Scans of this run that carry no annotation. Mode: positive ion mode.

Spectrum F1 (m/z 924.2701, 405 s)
moz = [924.2701, 355.0699, 429.0892, 371.1024, 445.1205, 889.2327, 341.0187, 281.0513, 503.1102, 266.9996, 519.1391, 223.0636, 297.0824, 415.0343, 651.1468, 577.1277, 207.0331, 221.0880]
rel_int = [999, 365, 297, 293, 196, 153, 130, 83, 53, 53, 45, 32, 27, 19, 18, 16, 15, 12]

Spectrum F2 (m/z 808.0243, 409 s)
moz = [184.0727, 786.6000, 787.5967, 125.0002, 524.3654, 166.0603, 506.3607, 786.6432, 502.3381, 603.5264, 184.8533, 603.5541]
rel_int = [999, 727, 197, 177, 148, 59, 54, 48, 45, 35, 35, 28]

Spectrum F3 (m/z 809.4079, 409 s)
moz = [184.0728, 626.5256, 787.6422, 788.6160, 750.5480, 185.0767, 750.5029, 750.5211, 749.4868, 625.5119, 125.0033, 787.6027, 146.9822, 625.5455, 603.5367]
rel_int = [999, 117, 99, 66, 62, 60, 39, 39, 39, 35, 31, 26, 26, 23, 23]

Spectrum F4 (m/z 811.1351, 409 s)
moz = [184.0738, 125.0005, 808.0283, 86.0984]
rel_int = [999, 79, 55, 36]

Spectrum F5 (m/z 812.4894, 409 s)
moz = [184.0737, 185.0761, 186.0776, 810.0223, 125.0005]
rel_int = [999, 371, 144, 91, 49]

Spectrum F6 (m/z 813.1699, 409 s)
moz = [184.0733, 185.0760, 186.0776, 125.0008, 810.0353, 86.0977]
rel_int = [999, 284, 89, 55, 47, 23]

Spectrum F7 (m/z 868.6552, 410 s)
moz = [810.5989, 184.0731, 868.6561]
rel_int = [999, 162, 119]

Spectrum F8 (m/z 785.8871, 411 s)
moz = [184.0738, 185.0774, 784.1332, 125.0008, 784.0905]
rel_int = [999, 72, 46, 46, 30]

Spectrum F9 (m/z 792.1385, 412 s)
moz = [651.5316, 184.0732, 770.5887, 185.0783]
rel_int = [999, 282, 115, 113]

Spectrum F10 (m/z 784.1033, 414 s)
moz = [184.0746]
rel_int = [999]

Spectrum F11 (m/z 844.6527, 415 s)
moz = [786.6006, 844.6534, 184.0733]
rel_int = [999, 202, 161]

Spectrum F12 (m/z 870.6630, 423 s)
moz = [812.6142, 836.6136, 184.0730, 870.6622, 524.3676, 124.9999, 653.5456, 184.8571, 687.5322, 506.3643, 166.0615]
rel_int = [999, 625, 378, 197, 84, 70, 54, 26, 26, 25, 22]

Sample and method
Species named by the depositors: Homo sapiens/Rattus norvegicus
Method: QTOF positive mode
Study: Metabolomics Workbench ST000661 - GNPS - CHOICE clinical weight loss study
